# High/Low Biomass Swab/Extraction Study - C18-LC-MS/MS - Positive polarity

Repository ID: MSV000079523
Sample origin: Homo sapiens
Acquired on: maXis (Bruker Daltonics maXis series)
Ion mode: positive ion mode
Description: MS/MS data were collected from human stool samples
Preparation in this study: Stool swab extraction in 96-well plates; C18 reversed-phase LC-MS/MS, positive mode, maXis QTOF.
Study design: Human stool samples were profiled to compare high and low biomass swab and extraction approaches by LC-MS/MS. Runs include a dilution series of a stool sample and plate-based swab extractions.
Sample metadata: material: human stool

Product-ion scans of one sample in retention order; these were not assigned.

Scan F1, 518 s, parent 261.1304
<peaks>
#1 261.131 <1000>
#2 244.143 <84>
#3 234.170 <87>
#4 225.072 <91>
#5 216.917 <78>
#6 209.155 <132>
#7 192.102 <104>
#8 190.104 <84>
#9 187.117 <82>
#10 186.113 <167>
#11 175.950 <110>
#12 172.103 <110>
#13 161.105 <110>
#14 130.173 <158>
</peaks>

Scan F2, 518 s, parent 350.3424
<peaks>
#1 350.338 <1000>
#2 332.315 <331>
#3 320.181 <476>
#4 309.163 <317>
#5 304.254 <297>
#6 267.153 <372>
#7 223.196 <448>
#8 212.093 <503>
#9 204.993 <310>
#10 150.147 <345>
#11 125.095 <324>
#12 113.070 <317>
#13 101.075 <490>
#14 95.086 <372>
</peaks>

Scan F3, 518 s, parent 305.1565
<peaks>
#1 305.159 <1000>
#2 303.129 <108>
#3 262.168 <115>
#4 259.106 <93>
#5 251.126 <93>
#6 249.249 <91>
#7 248.158 <113>
#8 205.075 <102>
#9 189.162 <106>
#10 188.081 <108>
#11 168.071 <96>
#12 149.021 <115>
#13 121.096 <87>
#14 101.055 <119>
</peaks>

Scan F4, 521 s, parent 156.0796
<peaks>
#1 156.081 <1000>
#2 139.060 <344>
</peaks>

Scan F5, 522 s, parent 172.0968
<peaks>
#1 172.100 <1000>
#2 157.068 <292>
#3 111.096 <264>
#4 87.044 <785>
</peaks>

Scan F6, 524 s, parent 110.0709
<peaks>
#1 110.070 <1000>
#2 104.977 <44>
#3 100.016 <144>
#4 99.106 <149>
#5 97.007 <89>
#6 96.063 <26>
#7 88.005 <157>
</peaks>

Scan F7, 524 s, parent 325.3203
<peaks>
#1 325.325 <1000>
#2 307.257 <271>
#3 303.283 <276>
#4 282.306 <286>
#5 282.143 <256>
#6 267.264 <312>
#7 221.098 <271>
#8 186.112 <271>
#9 175.118 <292>
#10 167.110 <332>
#11 158.992 <236>
#12 155.170 <387>
#13 124.083 <231>
#14 116.972 <276>
</peaks>

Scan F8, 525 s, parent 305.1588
<peaks>
#1 305.159 <1000>
#2 303.239 <164>
#3 303.140 <179>
#4 303.118 <204>
#5 265.129 <157>
#6 237.939 <172>
#7 221.113 <197>
#8 220.059 <179>
#9 207.113 <146>
#10 184.893 <164>
#11 182.119 <234>
#12 162.925 <255>
#13 137.032 <161>
#14 105.968 <241>
</peaks>

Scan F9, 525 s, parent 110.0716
<peaks>
#1 110.071 <1000>
#2 99.044 <186>
#3 94.966 <200>
</peaks>

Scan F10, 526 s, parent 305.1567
<peaks>
#1 305.156 <1000>
#2 303.099 <190>
#3 295.687 <357>
#4 281.843 <240>
#5 263.832 <267>
#6 254.182 <159>
#7 244.112 <240>
#8 242.054 <182>
#9 213.090 <205>
#10 200.869 <225>
#11 180.099 <213>
#12 163.072 <275>
#13 135.077 <190>
#14 130.973 <244>
</peaks>

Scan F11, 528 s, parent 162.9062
<peaks>
#1 162.906 <678>
#2 147.090 <1000>
#3 122.082 <946>
#4 75.033 <714>
</peaks>

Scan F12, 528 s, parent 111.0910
<peaks>
#1 111.092 <1000>
#2 98.961 <216>
#3 89.002 <200>
#4 84.057 <172>
#5 83.063 <264>
</peaks>

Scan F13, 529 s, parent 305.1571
<peaks>
#1 305.158 <1000>
#2 303.149 <126>
#3 288.244 <126>
#4 282.016 <168>
#5 265.213 <126>
#6 262.272 <118>
#7 257.126 <115>
#8 249.142 <170>
#9 244.159 <162>
#10 220.071 <102>
#11 213.093 <124>
#12 187.119 <110>
#13 167.072 <110>
#14 114.064 <124>
</peaks>

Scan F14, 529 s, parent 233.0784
<peaks>
#1 233.080 <299>
#2 231.243 <69>
#3 226.102 <80>
#4 215.117 <172>
#5 191.901 <126>
#6 190.902 <95>
#7 190.115 <149>
#8 173.100 <178>
#9 172.096 <1000>
#10 163.097 <118>
#11 148.102 <144>
#12 137.100 <138>
#13 97.068 <135>
#14 87.043 <336>
</peaks>

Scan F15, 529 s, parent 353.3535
<peaks>
#1 353.354 <1000>
#2 351.338 <597>
#3 351.218 <482>
#4 336.332 <456>
#5 336.291 <430>
#6 308.929 <447>
#7 302.239 <404>
#8 295.294 <500>
#9 272.145 <482>
#10 267.162 <482>
#11 172.095 <404>
#12 110.067 <447>
#13 109.097 <456>
#14 95.084 <404>
</peaks>

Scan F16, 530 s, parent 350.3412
<peaks>
#1 350.343 <1000>
#2 348.141 <199>
#3 335.351 <177>
#4 334.264 <184>
#5 283.173 <165>
#6 220.068 <188>
#7 209.069 <173>
#8 184.890 <180>
#9 181.082 <169>
#10 174.127 <248>
#11 171.087 <180>
#12 158.965 <211>
#13 151.096 <207>
#14 118.974 <199>
</peaks>

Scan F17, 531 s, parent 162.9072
<peaks>
#1 162.906 <1000>
#2 123.877 <69>
#3 116.069 <584>
#4 105.055 <264>
#5 96.067 <695>
#6 81.040 <500>
</peaks>

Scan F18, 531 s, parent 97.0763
<peaks>
#1 97.075 <1000>
</peaks>

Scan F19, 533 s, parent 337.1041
<peaks>
#1 337.107 <1000>
#2 335.220 <68>
#3 335.170 <77>
#4 318.876 <78>
#5 266.136 <71>
#6 265.129 <70>
#7 256.266 <75>
#8 231.110 <82>
#9 229.098 <67>
#10 184.885 <83>
#11 172.108 <93>
#12 139.112 <70>
#13 127.147 <85>
#14 111.117 <70>
</peaks>

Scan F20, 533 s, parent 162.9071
<peaks>
#1 162.908 <1000>
#2 147.935 <283>
#3 147.093 <366>
#4 119.065 <99>
#5 80.945 <351>
</peaks>

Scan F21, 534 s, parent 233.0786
<peaks>
#1 233.081 <571>
#2 192.896 <250>
#3 190.899 <1000>
#4 190.110 <283>
#5 186.109 <326>
#6 176.100 <179>
#7 173.097 <234>
#8 172.131 <353>
#9 172.096 <614>
#10 161.072 <272>
#11 146.909 <315>
#12 130.086 <255>
#13 87.045 <250>
#14 86.063 <245>
</peaks>

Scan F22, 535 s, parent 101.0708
<peaks>
#1 101.107 <321>
#2 101.070 <1000>
#3 101.039 <192>
</peaks>

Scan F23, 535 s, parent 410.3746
<peaks>
#1 408.331 <777>
#2 394.350 <670>
#3 377.334 <800>
#4 369.198 <624>
#5 347.126 <741>
#6 344.796 <694>
#7 283.300 <694>
#8 281.119 <659>
#9 277.103 <612>
#10 177.173 <753>
#11 172.118 <741>
#12 139.151 <694>
#13 128.081 <670>
#14 121.102 <1000>
</peaks>

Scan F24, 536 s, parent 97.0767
<peaks>
#1 97.077 <1000>
#2 77.698 <39>
</peaks>

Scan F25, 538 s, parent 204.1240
<peaks>
#1 187.087 <836>
#2 184.099 <1000>
#3 184.024 <803>
#4 178.061 <803>
#5 163.903 <918>
#6 162.907 <787>
#7 162.106 <901>
#8 161.105 <787>
#9 148.093 <1000>
#10 144.106 <754>
#11 143.062 <803>
#12 130.087 <868>
#13 121.078 <885>
#14 101.061 <770>
</peaks>

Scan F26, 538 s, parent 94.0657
<peaks>
#1 94.064 <1000>
</peaks>

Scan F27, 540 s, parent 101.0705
<peaks>
#1 101.071 <1000>
#2 101.037 <119>
#3 100.086 <156>
#4 99.885 <148>
</peaks>

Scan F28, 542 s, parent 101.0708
<peaks>
#1 101.167 <91>
#2 101.123 <120>
#3 101.071 <1000>
#4 100.612 <297>
#5 100.080 <274>
</peaks>

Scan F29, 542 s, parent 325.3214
<peaks>
#1 325.320 <1000>
#2 323.248 <205>
#3 285.264 <205>
#4 282.321 <205>
#5 281.252 <232>
#6 267.263 <195>
#7 265.142 <236>
#8 255.150 <223>
#9 251.136 <286>
#10 211.086 <282>
#11 204.145 <227>
#12 180.171 <223>
#13 158.963 <500>
#14 90.981 <250>
</peaks>

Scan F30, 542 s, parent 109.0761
<peaks>
#1 109.077 <1000>
#2 80.936 <85>
</peaks>

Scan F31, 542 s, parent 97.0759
<peaks>
#1 97.550 <183>
#2 97.077 <1000>
#3 96.921 <258>
</peaks>

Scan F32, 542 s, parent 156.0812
<peaks>
#1 156.081 <1000>
#2 113.115 <208>
</peaks>

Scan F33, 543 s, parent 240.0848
<peaks>
#1 240.081 <478>
#2 227.009 <283>
#3 209.124 <239>
#4 200.112 <239>
#5 180.123 <259>
#6 174.133 <229>
#7 173.106 <185>
#8 172.097 <1000>
#9 158.076 <215>
#10 156.929 <273>
#11 152.033 <307>
#12 136.085 <215>
#13 123.113 <263>
#14 114.126 <293>
</peaks>

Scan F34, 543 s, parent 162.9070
<peaks>
#1 162.903 <691>
#2 147.090 <1000>
#3 128.954 <745>
</peaks>

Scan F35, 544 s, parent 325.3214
<peaks>
#1 325.319 <1000>
#2 323.359 <504>
#3 323.219 <311>
#4 323.155 <400>
#5 309.083 <363>
#6 297.173 <333>
#7 285.278 <333>
#8 284.808 <304>
#9 261.931 <341>
#10 212.086 <415>
#11 190.896 <355>
#12 158.968 <407>
#13 140.904 <304>
#14 90.977 <452>
</peaks>

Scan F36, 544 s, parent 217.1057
<peaks>
#1 217.104 <1000>
#2 200.121 <86>
#3 188.114 <155>
#4 175.086 <172>
#5 172.980 <138>
#6 164.082 <135>
#7 158.085 <146>
#8 157.073 <106>
#9 146.094 <175>
#10 144.099 <126>
#11 135.934 <155>
#12 120.857 <115>
#13 101.059 <97>
#14 82.945 <138>
</peaks>

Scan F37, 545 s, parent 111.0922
<peaks>
#1 111.092 <1000>
#2 111.062 <164>
#3 110.072 <294>
#4 110.013 <130>
</peaks>

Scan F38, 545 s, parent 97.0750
<peaks>
#1 97.075 <1000>
#2 79.333 <36>
</peaks>

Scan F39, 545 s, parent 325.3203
<peaks>
#1 325.320 <1000>
#2 323.255 <239>
#3 309.300 <293>
#4 279.126 <307>
#5 267.160 <298>
#6 264.278 <283>
#7 190.905 <312>
#8 171.058 <234>
#9 158.963 <327>
#10 129.100 <298>
#11 127.151 <268>
#12 112.054 <317>
#13 98.981 <234>
#14 90.976 <483>
</peaks>

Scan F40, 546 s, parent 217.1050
<peaks>
#1 217.107 <1000>
#2 202.060 <73>
#3 201.058 <99>
#4 176.080 <82>
#5 158.083 <66>
#6 154.087 <124>
#7 113.138 <9>
#8 102.878 <69>
#9 101.064 <77>
#10 90.975 <34>
#11 80.945 <71>
</peaks>

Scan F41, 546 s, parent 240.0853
<peaks>
#1 240.087 <1000>
#2 194.080 <509>
#3 184.202 <251>
#4 182.135 <282>
#5 180.115 <466>
#6 180.062 <264>
#7 174.784 <233>
#8 172.096 <859>
#9 167.062 <374>
#10 130.950 <485>
#11 127.098 <350>
#12 121.100 <245>
#13 105.069 <227>
#14 87.041 <368>
</peaks>

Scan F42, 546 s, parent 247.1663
<peaks>
#1 247.165 <281>
#2 245.148 <335>
#3 206.879 <293>
#4 206.093 <372>
#5 205.107 <408>
#6 191.130 <317>
#7 189.146 <281>
#8 186.169 <281>
#9 186.106 <329>
#10 170.973 <256>
#11 163.911 <396>
#12 136.078 <329>
#13 124.086 <1000>
#14 102.065 <335>
</peaks>

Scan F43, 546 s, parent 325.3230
<peaks>
#1 325.322 <1000>
#2 323.309 <356>
#3 323.148 <322>
#4 285.335 <559>
#5 283.170 <322>
#6 268.119 <305>
#7 267.085 <313>
#8 187.109 <365>
#9 160.035 <475>
#10 158.962 <780>
#11 147.076 <339>
#12 123.115 <390>
#13 114.096 <483>
#14 90.978 <491>
</peaks>

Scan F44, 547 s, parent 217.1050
<peaks>
#1 217.104 <1000>
#2 206.810 <115>
#3 200.120 <107>
#4 200.089 <133>
#5 199.123 <120>
#6 199.087 <149>
#7 198.137 <144>
#8 172.105 <133>
#9 171.020 <160>
#10 158.083 <288>
#11 148.098 <141>
#12 143.086 <101>
#13 90.980 <136>
#14 80.951 <136>
</peaks>

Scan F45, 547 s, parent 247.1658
<peaks>
#1 247.164 <913>
#2 207.131 <238>
#3 206.139 <199>
#4 204.117 <180>
#5 187.095 <214>
#6 186.112 <228>
#7 185.971 <257>
#8 184.880 <194>
#9 172.098 <238>
#10 151.145 <228>
#11 136.078 <495>
#12 124.086 <1000>
#13 122.063 <252>
#14 101.059 <296>
</peaks>

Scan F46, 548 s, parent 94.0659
<peaks>
#1 94.066 <1000>
#2 92.575 <338>
</peaks>

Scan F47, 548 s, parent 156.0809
<peaks>
#1 156.081 <1000>
#2 114.060 <183>
#3 99.100 <138>
</peaks>

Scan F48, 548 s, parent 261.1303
<peaks>
#1 261.129 <1000>
#2 259.206 <132>
#3 254.864 <135>
#4 227.189 <101>
#5 224.762 <115>
#6 201.140 <130>
#7 199.977 <82>
#8 178.135 <88>
#9 171.113 <78>
#10 158.066 <115>
#11 144.969 <99>
#12 130.080 <109>
#13 101.059 <187>
#14 80.949 <95>
</peaks>

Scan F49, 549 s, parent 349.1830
<peaks>
#1 349.186 <1000>
#2 347.237 <211>
#3 332.144 <151>
#4 304.259 <224>
#5 292.360 <161>
#6 289.088 <151>
#7 265.910 <194>
#8 208.894 <161>
#9 191.067 <171>
#10 184.999 <181>
#11 177.968 <194>
#12 165.171 <224>
#13 135.114 <154>
#14 133.994 <147>
</peaks>

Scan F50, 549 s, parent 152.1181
<peaks>
#1 152.118 <1000>
#2 135.054 <87>
#3 134.074 <460>
#4 124.112 <365>
#5 124.083 <95>
#6 119.050 <40>
#7 111.094 <286>
#8 111.065 <468>
#9 110.086 <405>
#10 110.068 <341>
#11 94.067 <349>
#12 91.056 <405>
</peaks>

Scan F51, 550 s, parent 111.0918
<peaks>
#1 111.094 <1000>
#2 100.006 <246>
</peaks>

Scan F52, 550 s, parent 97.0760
<peaks>
#1 97.075 <1000>
#2 81.965 <256>
</peaks>

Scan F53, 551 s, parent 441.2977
<peaks>
#1 441.299 <1000>
#2 439.441 <256>
#3 439.399 <402>
#4 439.360 <348>
#5 439.307 <299>
#6 439.230 <463>
#7 408.216 <335>
#8 383.219 <287>
#9 350.337 <287>
#10 348.323 <268>
#11 327.217 <323>
#12 321.687 <268>
#13 301.106 <268>
#14 176.122 <335>
</peaks>

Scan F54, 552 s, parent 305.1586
<peaks>
#1 305.157 <1000>
#2 303.197 <46>
#3 303.146 <133>
#4 289.234 <46>
#5 263.200 <43>
#6 262.143 <77>
#7 246.142 <49>
#8 239.115 <66>
#9 238.084 <62>
#10 219.172 <76>
#11 191.089 <58>
#12 164.910 <73>
#13 113.062 <82>
#14 80.009 <17>
</peaks>

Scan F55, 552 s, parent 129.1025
<peaks>
#1 129.134 <207>
#2 129.102 <1000>
#3 129.042 <159>
#4 128.110 <135>
</peaks>

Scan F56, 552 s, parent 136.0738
<peaks>
#1 136.110 <262>
#2 136.072 <1000>
#3 136.050 <157>
#4 136.023 <164>
#5 135.094 <140>
#6 135.066 <143>
</peaks>

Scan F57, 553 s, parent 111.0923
<peaks>
#1 111.090 <1000>
#2 111.069 <245>
#3 111.064 <216>
#4 110.908 <73>
#5 110.084 <436>
#6 110.071 <278>
</peaks>

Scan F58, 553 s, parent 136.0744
<peaks>
#1 136.074 <1000>
#2 110.099 <328>
#3 109.075 <190>
#4 95.059 <216>
</peaks>

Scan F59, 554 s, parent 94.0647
<peaks>
#1 94.066 <1000>
</peaks>

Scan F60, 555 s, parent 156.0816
<peaks>
#1 156.082 <1000>
#2 138.093 <147>
#3 112.089 <191>
#4 96.083 <214>
</peaks>

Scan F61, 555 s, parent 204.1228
<peaks>
#1 188.103 <709>
#2 186.182 <152>
#3 186.104 <734>
#4 177.091 <418>
#5 172.147 <63>
#6 162.101 <620>
#7 162.066 <519>
#8 145.072 <354>
#9 136.006 <570>
#10 130.087 <620>
#11 125.106 <127>
#12 122.069 <608>
#13 101.060 <646>
#14 87.049 <1000>
</peaks>

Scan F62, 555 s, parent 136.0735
<peaks>
#1 109.073 <1000>
#2 94.026 <911>
</peaks>

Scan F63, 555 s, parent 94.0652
<peaks>
#1 94.065 <1000>
#2 94.040 <386>
</peaks>

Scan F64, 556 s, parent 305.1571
<peaks>
#1 305.157 <1000>
#2 303.194 <63>
#3 303.142 <69>
#4 282.905 <43>
#5 259.119 <47>
#6 257.078 <65>
#7 249.117 <58>
#8 247.141 <66>
#9 238.071 <64>
#10 233.155 <47>
#11 230.120 <50>
#12 213.093 <70>
#13 136.081 <106>
#14 80.944 <73>
</peaks>

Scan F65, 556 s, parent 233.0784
<peaks>
#1 233.076 <1000>
#2 190.096 <219>
#3 189.118 <219>
#4 186.896 <224>
#5 176.082 <203>
#6 172.134 <228>
#7 172.096 <692>
#8 133.075 <198>
#9 130.089 <224>
#10 125.086 <211>
#11 120.081 <211>
#12 108.086 <262>
#13 88.048 <300>
#14 87.045 <228>
</peaks>

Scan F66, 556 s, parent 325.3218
<peaks>
#1 325.323 <1000>
#2 323.137 <350>
#3 299.229 <392>
#4 283.079 <308>
#5 281.222 <336>
#6 277.216 <329>
#7 175.089 <378>
#8 172.100 <371>
#9 166.084 <315>
#10 143.120 <434>
#11 142.163 <378>
#12 109.097 <364>
#13 100.116 <371>
#14 90.975 <343>
</peaks>

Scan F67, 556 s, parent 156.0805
<peaks>
#1 156.081 <1000>
#2 138.058 <86>
#3 110.084 <152>
#4 96.040 <113>
#5 82.074 <205>
</peaks>

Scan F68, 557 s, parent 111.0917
<peaks>
#1 111.091 <1000>
#2 93.055 <252>
</peaks>

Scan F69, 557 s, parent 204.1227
<peaks>
#1 204.121 <1000>
#2 173.056 <211>
#3 171.865 <258>
#4 164.902 <174>
#5 162.902 <249>
#6 158.084 <272>
#7 147.073 <216>
#8 145.084 <282>
#9 144.097 <178>
#10 130.084 <263>
#11 101.060 <258>
#12 95.095 <183>
#13 90.978 <211>
#14 87.039 <169>
</peaks>

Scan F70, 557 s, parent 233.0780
<peaks>
#1 233.079 <655>
#2 206.176 <590>
#3 192.182 <388>
#4 192.125 <446>
#5 190.900 <489>
#6 190.134 <367>
#7 176.106 <381>
#8 173.100 <647>
#9 172.094 <1000>
#10 164.122 <475>
#11 122.076 <453>
#12 107.084 <338>
#13 87.043 <590>
#14 86.094 <388>
</peaks>

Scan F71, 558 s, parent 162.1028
<peaks>
#1 162.102 <1000>
#2 124.090 <140>
#3 122.071 <698>
#4 121.107 <698>
#5 103.059 <267>
</peaks>

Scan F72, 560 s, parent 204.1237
<peaks>
#1 204.126 <1000>
#2 187.106 <344>
#3 186.112 <262>
#4 162.909 <925>
#5 144.099 <737>
#6 138.070 <262>
#7 135.002 <331>
#8 130.082 <288>
#9 107.022 <275>
#10 101.059 <700>
#11 87.041 <356>
</peaks>

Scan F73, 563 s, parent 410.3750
<peaks>
#1 410.374 <1000>
#2 391.338 <304>
#3 376.319 <476>
#4 351.343 <279>
#5 344.815 <270>
#6 343.034 <304>
#7 342.990 <299>
#8 338.339 <358>
#9 250.179 <260>
#10 241.035 <260>
#11 208.119 <299>
#12 200.861 <279>
#13 183.062 <304>
#14 146.982 <299>
</peaks>

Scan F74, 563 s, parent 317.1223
<peaks>
#1 317.122 <517>
#2 315.171 <500>
#3 269.870 <344>
#4 265.252 <434>
#5 256.136 <336>
#6 244.116 <336>
#7 226.892 <475>
#8 226.168 <336>
#9 184.896 <369>
#10 183.073 <336>
#11 165.928 <402>
#12 149.060 <402>
#13 107.967 <1000>
#14 82.003 <361>
</peaks>

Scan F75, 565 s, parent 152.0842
<peaks>
#1 152.082 <1000>
#2 135.043 <341>
#3 134.068 <329>
#4 125.084 <370>
#5 124.090 <289>
#6 111.092 <364>
#7 111.073 <196>
#8 110.075 <723>
#9 109.077 <243>
#10 96.069 <254>
#11 92.047 <306>
</peaks>

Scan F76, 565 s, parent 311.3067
<peaks>
#1 311.306 <1000>
#2 309.202 <613>
#3 309.129 <709>
#4 270.086 <629>
#5 254.122 <791>
#6 252.120 <726>
#7 252.098 <661>
#8 244.837 <903>
#9 227.018 <548>
#10 203.121 <952>
#11 187.038 <791>
#12 184.996 <709>
#13 167.075 <903>
#14 151.096 <629>
</peaks>

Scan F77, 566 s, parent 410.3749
<peaks>
#1 410.378 <1000>
#2 408.244 <282>
#3 376.320 <381>
#4 373.259 <381>
#5 371.157 <287>
#6 366.412 <326>
#7 364.891 <287>
#8 339.349 <304>
#9 338.329 <293>
#10 292.214 <409>
#11 264.175 <276>
#12 177.097 <332>
#13 149.128 <326>
#14 137.133 <321>
</peaks>

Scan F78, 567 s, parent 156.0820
<peaks>
#1 156.083 <1000>
#2 154.068 <136>
#3 114.092 <186>
#4 113.081 <208>
#5 110.088 <259>
#6 98.061 <220>
#7 95.057 <242>
#8 85.044 <280>
</peaks>

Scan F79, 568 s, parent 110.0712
<peaks>
#1 110.071 <1000>
#2 101.281 <113>
#3 99.510 <174>
</peaks>

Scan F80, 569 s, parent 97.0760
<peaks>
#1 97.077 <1000>
</peaks>

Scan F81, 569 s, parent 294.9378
<peaks>
#1 277.193 <814>
#2 254.102 <698>
#3 254.014 <616>
#4 233.133 <698>
#5 227.968 <546>
#6 226.951 <988>
#7 206.127 <884>
#8 200.132 <826>
#9 183.197 <709>
#10 176.116 <582>
#11 158.962 <1000>
#12 143.105 <663>
#13 112.005 <779>
#14 90.979 <582>
</peaks>

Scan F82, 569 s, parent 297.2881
<peaks>
#1 295.284 <544>
#2 258.249 <720>
#3 254.106 <500>
#4 252.883 <1000>
#5 242.299 <382>
#6 239.238 <706>
#7 238.148 <691>
#8 238.114 <470>
#9 227.956 <559>
#10 215.129 <823>
#11 214.145 <368>
#12 212.096 <441>
#13 200.129 <515>
#14 184.892 <764>
</peaks>

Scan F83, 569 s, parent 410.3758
<peaks>
#1 410.371 <1000>
#2 392.468 <254>
#3 373.159 <225>
#4 351.212 <229>
#5 342.783 <205>
#6 341.129 <213>
#7 337.200 <197>
#8 321.302 <188>
#9 277.176 <193>
#10 268.140 <205>
#11 252.227 <209>
#12 243.951 <201>
#13 162.093 <262>
#14 125.099 <229>
</peaks>

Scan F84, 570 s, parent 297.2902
<peaks>
#1 297.290 <1000>
#2 295.280 <191>
#3 271.155 <195>
#4 266.169 <186>
#5 256.259 <191>
#6 246.089 <279>
#7 221.193 <186>
#8 214.147 <219>
#9 211.141 <191>
#10 210.916 <200>
#11 193.197 <172>
#12 184.888 <279>
#13 129.102 <200>
#14 126.133 <186>
</peaks>

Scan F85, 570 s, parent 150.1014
<peaks>
#1 150.100 <1000>
#2 135.973 <483>
#3 108.082 <414>
</peaks>

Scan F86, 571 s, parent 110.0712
<peaks>
#1 110.072 <1000>
#2 88.970 <12>
</peaks>

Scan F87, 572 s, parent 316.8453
<peaks>
#1 298.157 <616>
#2 277.110 <808>
#3 277.047 <589>
#4 246.907 <877>
#5 238.154 <795>
#6 195.104 <712>
#7 190.902 <644>
#8 184.901 <1000>
#9 182.898 <589>
#10 181.088 <616>
#11 168.081 <603>
#12 148.938 <835>
#13 124.083 <589>
#14 82.949 <918>
</peaks>

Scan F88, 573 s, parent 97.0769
<peaks>
#1 97.075 <1000>
#2 97.034 <145>
#3 96.089 <276>
</peaks>

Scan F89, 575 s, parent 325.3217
<peaks>
#1 325.323 <915>
#2 323.384 <217>
#3 323.294 <233>
#4 308.252 <209>
#5 292.132 <205>
#6 268.109 <171>
#7 263.274 <295>
#8 256.059 <178>
#9 226.946 <244>
#10 214.113 <163>
#11 200.081 <229>
#12 158.966 <589>
#13 125.135 <229>
#14 90.977 <1000>
</peaks>

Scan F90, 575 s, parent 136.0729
<peaks>
#1 136.076 <1000>
#2 117.961 <434>
#3 109.079 <434>
#4 84.987 <557>
#5 75.052 <189>
</peaks>

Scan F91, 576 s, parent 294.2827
<peaks>
#1 279.139 <402>
#2 262.124 <676>
#3 254.100 <529>
#4 253.052 <451>
#5 249.151 <539>
#6 226.950 <1000>
#7 219.131 <422>
#8 216.122 <412>
#9 212.119 <520>
#10 211.097 <422>
#11 194.086 <402>
#12 176.116 <402>
#13 172.090 <627>
#14 90.976 <608>
</peaks>
